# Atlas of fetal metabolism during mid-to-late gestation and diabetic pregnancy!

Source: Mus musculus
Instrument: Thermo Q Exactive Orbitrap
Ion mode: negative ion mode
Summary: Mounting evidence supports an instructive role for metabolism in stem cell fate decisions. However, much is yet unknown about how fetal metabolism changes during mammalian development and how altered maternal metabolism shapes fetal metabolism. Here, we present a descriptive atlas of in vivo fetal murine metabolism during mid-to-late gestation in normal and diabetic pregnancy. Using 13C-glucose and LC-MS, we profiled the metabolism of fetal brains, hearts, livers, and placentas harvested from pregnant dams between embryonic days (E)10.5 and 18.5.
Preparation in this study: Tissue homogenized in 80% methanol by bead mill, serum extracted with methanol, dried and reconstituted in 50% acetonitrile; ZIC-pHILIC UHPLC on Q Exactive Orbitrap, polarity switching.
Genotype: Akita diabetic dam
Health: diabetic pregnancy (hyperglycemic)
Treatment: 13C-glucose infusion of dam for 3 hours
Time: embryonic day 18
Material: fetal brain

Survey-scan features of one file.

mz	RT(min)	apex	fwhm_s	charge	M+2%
319.983	12.62	5.8e4	23	-	-
423.036	12.62	5.8e4	26	-	-
362.028	12.62	4.1e4	30	-	-
344.046	12.62	4.1e4	33	-	-
86.022	12.62	3.3e4	17	-	-
320.218	12.62	2.9e4	23	-	-
269.210	12.62	1.7e4	67	-	-
185.116	12.62	1.6e4	403	-	-
521.542	12.62	1.5e4	16	-	-
137.034	12.62	1.3e4	465	-	-
214.069	12.62	1.0e4	133	-	-
342.030	12.67	1.3e5	33	1	19
358.016	12.67	9.8e4	36	-	-
182.937	12.67	8.1e4	23	-	-
358.006	12.67	7.4e4	33	-	-
707.069	12.67	6.0e4	30	-	-
306.165	12.67	5.2e4	30	-	-
301.997	12.67	5.1e4	20	-	-
783.064	12.67	3.0e4	27	-	-
687.069	12.67	2.8e4	20	-	-
501.013	12.67	2.6e4	23	-	-
532.149	12.67	2.2e4	27	-	-
360.040	12.67	2.2e4	27	-	-
124.038	12.67	1.2e4	81	-	-
440.005	12.73	6.3e4	33	-	-
364.011	12.73	5.6e4	23	1	-
723.040	12.73	3.9e4	27	-	-
379.998	12.73	3.5e4	33	-	-
244.164	12.73	3.4e4	23	-	-
182.945	12.73	2.7e4	20	-	-
483.983	12.73	2.4e4	13	-	-
557.973	12.73	1.8e4	13	-	-
535.992	12.73	1.8e4	27	-	-
150.000	12.73	1.5e4	136	-	-
250.143	12.73	1.4e4	225	-	-
172.096	12.73	1.3e4	433	-	-
269.071	12.73	1.3e4	23	-	-
386.005	12.78	4.9e4	20	-	-
461.986	12.78	4.1e4	36	-	-
254.980	12.78	2.1e4	13	-	-
182.949	12.78	1.9e4	113	-	-
285.036	12.78	1.6e4	20	-	-
251.060	12.78	1.5e4	13	-	-
138.985	12.78	1.4e4	95	-	-
272.881	12.84	1.1e5	40	-	-
516.153	12.84	4.9e4	16	-	-
494.170	12.84	4.7e4	16	-	-
196.901	12.84	3.4e4	36	-	-
538.136	12.84	3.3e4	13	-	-
313.183	12.84	2.8e4	16	-	-
309.051	12.84	1.2e4	16	-	-
264.159	12.84	1.1e4	311	-	-
156.010	12.84	1.1e4	57	-	-
195.904	12.89	1.4e5	43	1	-
170.995	12.89	1.2e5	298	-	-
192.909	12.89	4.9e4	43	-	-
112.935	12.89	4.8e4	20	-	-
114.932	12.89	4.5e4	78	-	-
273.881	12.89	2.4e4	36	-	-
184.950	12.89	2.1e4	127	-	-
411.087	12.89	2.0e4	103	-	-
290.892	12.89	1.6e4	54	-	-
336.896	12.89	1.6e4	82	-	-
115.919	12.89	1.3e4	20	-	-
116.913	12.89	1.2e4	61	-	-
274.879	12.89	1.2e4	44	-	-
269.247	12.89	1.1e4	325	-	-
201.075	12.89	1.0e4	284	-	-
341.177	12.89	1.0e4	17	-	-
155.069	12.89	9.6e3	321	-	-
319.061	12.94	6.9e4	20	-	-
182.955	12.94	6.6e4	106	-	-
341.189	12.94	4.0e4	17	-	-
198.952	12.94	3.9e4	252	-	-
173.093	12.94	1.7e4	20	-	-
116.940	12.94	1.1e4	68	-	-
226.107	12.94	1.1e4	315	-	-
363.171	12.94	1.0e4	13	-	-
347.213	13.00	7.3e4	20	-	-
384.189	13.00	5.9e4	30	1	-
229.060	13.00	4.7e4	30	-	-
391.177	13.00	4.2e4	20	-	-
211.058	13.00	3.0e4	30	-	-
173.077	13.00	2.9e4	27	-	-
173.126	13.00	2.7e4	20	-	-
154.060	13.00	2.4e4	54	-	-
173.110	13.00	2.4e4	21	-	-
195.049	13.00	1.6e4	89	-	-
521.324	13.00	1.4e4	14	-	-
251.051	13.00	1.3e4	21	-	-
385.030	13.00	1.1e4	24	-	-
222.083	13.00	1.1e4	17	-	-
215.080	13.00	9.6e3	14	-	-
369.195	13.06	1.1e5	20	1	-
235.077	13.06	1.1e5	30	1	-
154.945	13.06	8.1e4	174	-	-
182.986	13.06	7.6e4	43	-	-
293.061	13.06	7.5e4	30	-	-
271.080	13.06	6.6e4	27	-	-
301.048	13.06	6.6e4	30	-	-
279.067	13.06	6.5e4	27	-	-
232.923	13.06	6.5e4	131	-	-
213.082	13.06	6.1e4	30	-	-
174.100	13.06	5.2e4	27	-	-
253.075	13.06	5.1e4	30	-	-
178.058	13.06	5.0e4	30	-	-
257.085	13.06	4.5e4	27	-	-
315.043	13.06	3.4e4	27	-	-
362.145	13.06	3.4e4	30	-	-
295.031	13.06	2.7e4	30	-	-
319.046	13.06	2.6e4	30	-	-
343.061	13.06	2.5e4	40	-	-
156.076	13.06	2.3e4	27	-	-
251.092	13.06	2.0e4	24	-	-
369.183	13.06	1.8e4	14	-	-
317.022	13.06	1.5e4	21	-	-
391.164	13.06	1.5e4	17	-	-
295.040	13.06	1.4e4	24	-	-
467.172	13.06	1.3e4	14	-	-
337.025	13.06	1.3e4	30	-	-
407.046	13.06	1.2e4	21	-	-
176.113	13.06	1.2e4	24	-	-
315.030	13.06	1.2e4	24	-	-
293.049	13.06	1.2e4	27	-	-
341.041	13.06	1.2e4	27	-	-
233.922	13.06	1.0e4	114	-	-
475.159	13.06	9.6e3	14	-	-
331.008	13.06	9.4e3	14	-	-
173.955	13.11	6.6e4	174	1	-
335.024	13.11	1.9e4	27	-	-
276.930	13.11	1.9e4	124	-	-
83.992	13.11	1.0e4	291	-	-
260.127	13.11	9.8e3	284	-	-
174.953	13.17	4.2e4	166	-	-
173.129	13.17	1.7e4	30	-	-
194.944	13.17	1.4e4	78	-	-
328.056	13.17	1.1e4	138	-	-
317.872	13.23	1.9e4	27	-	-
216.926	13.23	1.3e4	99	-	-
136.960	13.28	2.9e4	253	-	-
153.065	13.28	1.8e4	34	-	-
184.935	13.28	1.1e4	36	-	-
307.993	13.28	1.1e4	264	-	-
240.869	13.34	1.4e4	134	-	-
310.900	13.34	1.1e4	122	-	-
94.991	13.39	1.6e5	60	-	-
182.954	13.39	6.2e4	71	-	-
158.942	13.39	5.8e4	308	-	-
258.919	13.39	2.4e4	222	-	-
240.888	13.39	1.0e4	212	-	-
192.918	13.45	2.1e4	267	-	-
449.102	13.51	1.7e5	20	1	21
224.047	13.51	4.3e4	17	2	-
471.084	13.51	2.7e4	24	-	-
152.925	13.51	1.9e4	239	-	-
320.894	13.51	1.4e4	87	-	-
493.066	13.51	1.3e4	14	-	-
180.950	13.51	1.2e4	194	-	-
236.920	13.51	1.2e4	202	-	-
209.100	13.56	4.8e4	24	-	-
136.948	13.56	3.1e4	256	-	-
298.911	13.56	2.3e4	232	-	-
183.028	13.56	1.7e4	74	-	-
182.936	13.62	7.6e4	77	-	-
196.927	13.62	1.7e4	174	-	-
307.077	13.62	1.6e4	38	-	-
94.969	13.62	1.6e4	208	-	-
249.093	13.62	1.2e4	27	-	-
118.950	13.68	4.5e4	280	-	-
220.934	13.68	2.2e4	222	-	-
242.912	13.68	1.1e4	278	-	-
174.916	13.68	1.0e4	288	-	-
286.011	13.79	2.0e4	208	-	-
184.936	13.79	1.8e4	199	-	-
258.890	13.79	1.4e4	233	-	-
135.943	13.85	6.4e4	283	-	-
176.940	13.85	3.7e4	298	-	-
358.848	13.85	2.2e4	24	-	-
380.829	13.85	1.3e4	35	-	-
273.889	13.85	1.1e4	83	-	-
260.872	13.91	1.8e5	28	-	-
118.940	13.91	1.0e5	24	-	-
282.854	13.91	5.8e4	24	-	-
138.930	13.91	2.0e4	24	-	-
322.846	13.91	1.9e4	24	-	-
278.870	13.91	1.8e4	21	-	-
471.958	13.91	1.7e4	24	-	-
215.045	13.91	1.4e4	298	-	-
276.846	13.91	1.2e4	25	-	-
340.844	13.91	1.2e4	14	-	-
388.817	13.91	1.0e4	21	-	-
146.919	13.91	1.0e4	25	-	-
300.851	13.96	2.4e4	32	-	-
378.841	13.96	1.8e4	24	-	-
280.858	13.96	1.6e4	32	-	-
240.894	13.96	1.5e4	24	-	-
182.929	14.03	3.6e4	70	-	-
174.945	14.08	3.0e4	180	-	-
208.933	14.08	1.5e4	156	-	-
139.005	14.14	2.1e4	294	-	-
282.904	14.14	1.0e4	164	-	-
297.151	14.20	1.5e4	322	-	-
158.923	14.26	1.7e5	28	-	-
362.819	14.26	4.0e4	25	-	-
178.913	14.26	3.5e4	28	-	-
380.817	14.26	1.9e4	32	-	-
384.801	14.26	1.6e4	25	-	-
182.940	14.26	1.5e4	60	-	-
438.814	14.26	1.2e4	28	-	-
388.889	14.26	1.0e4	246	-	-
340.837	14.32	1.2e5	25	-	-
358.835	14.32	3.2e4	49	-	-
182.945	14.32	2.5e4	25	-	-
320.860	14.32	1.4e4	25	-	-
551.924	14.32	1.2e4	21	-	-
360.824	14.32	1.1e4	53	-	-
194.938	14.50	1.8e4	285	-	-
184.988	14.56	2.4e4	132	-	-
183.028	14.62	2.1e4	60	-	-
182.934	14.67	6.4e4	14	-	-
240.142	14.73	1.2e4	325	-	-
182.954	14.79	5.7e4	95	-	-
268.069	14.79	3.4e4	271	-	-
182.997	14.79	1.5e4	39	-	-
398.821	14.85	7.4e4	25	-	-
209.891	14.85	2.5e4	25	-	-
420.803	14.85	1.6e4	25	-	-
198.907	14.85	1.3e4	18	-	-
438.801	14.85	1.1e4	28	-	-
182.980	14.97	2.0e4	28	-	-
184.951	14.97	1.9e4	99	-	-
94.969	14.97	1.3e4	25	-	-
148.960	15.03	2.4e4	271	-	-
188.953	15.03	1.7e4	274	-	-
141.964	15.08	1.9e4	295	-	-
216.933	15.14	9.5e3	130	-	-
134.971	15.20	2.6e4	340	-	-
290.015	15.20	1.7e4	271	-	-
106.039	15.20	1.6e4	28	-	-
152.969	15.20	1.2e4	264	-	-
75.993	15.20	1.1e4	305	-	-
166.029	15.26	1.1e4	471	-	-
430.870	15.32	1.2e4	240	-	-
182.987	15.38	6.8e4	77	-	-
134.959	15.38	3.9e4	328	-	-
142.961	15.38	1.9e4	302	-	-
156.938	15.38	1.4e4	274	-	-
140.964	15.43	1.2e5	309	-	-
158.974	15.43	2.9e4	298	-	-
184.985	15.43	2.0e4	59	-	-
150.936	15.43	9.7e3	257	-	-
132.982	15.50	2.5e4	264	-	-
94.981	15.50	9.6e3	52	-	-
182.944	15.61	1.6e4	42	-	-
172.915	15.61	1.3e4	288	-	-
165.941	15.61	1.1e4	302	-	-
182.954	15.67	5.8e4	73	-	-
235.952	15.67	3.8e4	122	-	-
182.896	15.67	1.8e4	45	-	-
232.935	15.73	1.3e4	181	-	-
196.902	15.73	1.0e4	97	-	-
416.831	15.73	1.0e4	223	-	-
305.992	15.84	1.4e4	275	-	-
266.009	15.96	1.0e4	270	-	-
184.951	16.02	1.9e4	59	-	-
182.979	16.07	2.4e4	21	-	-
184.987	16.13	2.2e4	48	-	-
172.975	16.13	2.1e4	278	-	-
256.889	16.19	1.0e4	237	-	-
406.899	16.25	8.8e4	220	1	-
332.894	16.25	3.3e4	195	-	-
392.860	16.25	2.5e4	202	-	-
276.924	16.25	1.5e4	167	-	-
199.096	16.25	1.1e4	315	-	-
370.850	16.25	1.1e4	139	-	-
292.914	16.30	1.5e4	156	-	-
214.932	16.30	1.4e4	268	-	-
156.947	16.30	1.2e4	199	-	-
354.901	16.30	9.8e3	160	-	-
105.934	16.36	2.5e4	222	-	-
123.944	16.36	2.2e4	17	-	-
182.938	16.42	4.7e4	24	-	-
182.997	16.42	1.5e4	55	-	-
76.990	16.42	1.3e4	424	-	-
198.947	16.42	1.2e4	195	-	-
166.076	16.42	1.0e4	305	-	-
436.823	16.42	9.8e3	138	-	-
270.891	16.47	1.3e4	174	-	-
173.968	16.47	1.2e4	202	-	-
408.897	16.47	1.0e4	111	-	-
184.951	16.53	1.9e4	124	-	-
315.883	16.53	1.5e4	167	-	-
350.892	16.53	1.1e4	181	-	-
312.908	16.59	1.4e4	146	-	-
447.993	16.59	1.1e4	156	-	-
256.914	16.59	9.5e3	209	-	-
328.923	16.65	1.6e5	220	1	-
388.851	16.65	1.1e4	170	-	-
182.946	16.71	2.6e4	28	-	-
232.948	16.71	1.5e4	163	-	-
272.915	16.71	1.3e4	174	-	-
394.857	16.71	1.2e4	114	-	-
234.924	16.71	1.1e4	247	-	-
314.884	16.77	7.7e4	205	-	-
372.873	16.77	2.2e4	188	-	-
316.880	16.77	1.1e4	206	-	-
133.016	16.77	1.0e4	291	-	-
172.968	16.82	2.0e5	212	-	-
182.954	16.82	5.5e4	97	-	-
152.981	16.88	2.4e4	184	-	-
251.945	16.88	2.3e4	188	-	-
414.842	16.88	2.1e4	220	-	-
192.974	16.88	1.9e4	180	-	-
288.068	16.88	1.4e4	135	-	-
238.947	16.94	1.9e4	275	-	-
370.890	16.94	1.0e4	174	-	-
250.035	16.99	7.2e4	315	-	-
238.889	16.99	1.3e4	28	-	-
328.885	16.99	9.8e3	156	-	-
254.917	17.05	1.4e5	219	-	-
206.045	17.05	9.1e4	312	-	-
154.958	17.05	5.1e4	194	-	-
212.948	17.05	1.9e4	177	-	-
146.964	17.05	9.9e3	45	-	-
154.970	17.11	2.9e4	135	-	-
336.866	17.11	2.6e4	191	-	-
252.942	17.11	2.3e4	191	-	-
184.988	17.11	1.8e4	45	-	-
330.919	17.11	1.7e4	160	-	-
255.917	17.11	1.5e4	195	-	-
299.861	17.11	1.2e4	21	-	-
356.864	17.11	9.8e3	163	-	-
156.906	17.17	2.6e4	59	-	-
280.903	17.17	2.3e4	272	-	-
160.908	17.17	9.5e3	45	-	-
156.941	17.23	1.3e5	302	-	-
194.950	17.23	1.1e5	194	-	-
183.028	17.23	2.8e4	66	-	-
168.959	17.23	2.6e4	181	-	-
182.980	17.23	2.5e4	17	-	-
189.957	17.23	1.8e4	291	-	-
194.962	17.23	1.4e4	128	-	-
238.889	17.23	1.2e4	45	-	-
354.876	17.28	5.1e4	212	-	-
234.931	17.28	1.7e4	275	-	-
182.973	17.34	2.4e4	315	-	-
254.929	17.40	1.5e4	163	-	-
138.981	17.40	1.1e4	187	-	-
294.909	17.46	4.4e4	149	-	-
346.874	17.46	1.2e4	97	-	-
280.871	17.46	9.6e3	35	-	-
182.941	17.51	1.3e4	59	-	-
320.888	17.51	1.2e4	128	-	-
216.914	17.51	1.1e4	223	-	-
258.946	17.57	1.7e4	72	-	-
118.007	17.57	1.6e4	236	-	-
224.946	17.57	1.4e4	212	-	-
442.828	17.57	1.2e4	52	-	-
290.027	17.63	4.2e4	288	-	-
376.858	17.63	3.9e4	138	-	-
306.895	17.63	2.3e4	76	-	-
206.935	17.63	1.8e4	229	-	-
94.969	17.63	1.2e4	31	-	-
227.914	17.63	1.1e4	48	-	-
224.914	17.69	4.7e4	62	-	-
262.906	17.69	3.8e4	55	-	-
272.017	17.69	2.7e4	298	-	-
316.891	17.69	2.4e4	41	-	-
276.899	17.69	2.3e4	166	-	-
298.938	17.69	1.3e4	52	-	-
520.805	17.69	1.1e4	142	-	-
460.839	17.74	1.7e4	55	-	-
296.880	17.74	1.3e4	131	-	-
300.902	17.74	1.3e4	265	-	-
229.949	17.74	1.1e4	62	-	-
156.950	17.74	9.6e3	281	-	-
180.956	17.80	1.2e5	292	1	-
222.913	17.80	9.7e4	288	-	-
200.940	17.80	1.2e4	305	-	-
323.872	17.80	1.1e4	28	-	-
246.928	17.86	1.3e5	62	1	16
244.904	17.86	8.5e4	45	-	-
234.943	17.86	5.1e4	79	-	-
300.914	17.86	3.8e4	45	-	-
288.893	17.86	2.0e4	219	-	-
260.922	17.86	1.5e4	62	-	-
355.998	17.86	1.2e4	48	-	-
300.892	17.86	1.1e4	31	-	-
332.871	17.86	1.1e4	44	-	-
234.955	17.86	9.9e3	55	-	-
312.899	17.92	6.5e4	41	-	-
312.009	17.92	6.5e4	62	-	-
328.877	17.92	5.8e4	45	-	-
352.891	17.92	4.8e4	41	-	-
264.906	17.92	3.9e4	48	-	-
426.852	17.92	2.5e4	38	-	-
288.885	17.92	2.4e4	55	-	-
286.921	17.92	2.0e4	41	-	-
421.847	17.92	1.9e4	21	-	-
342.870	17.92	1.8e4	52	-	-
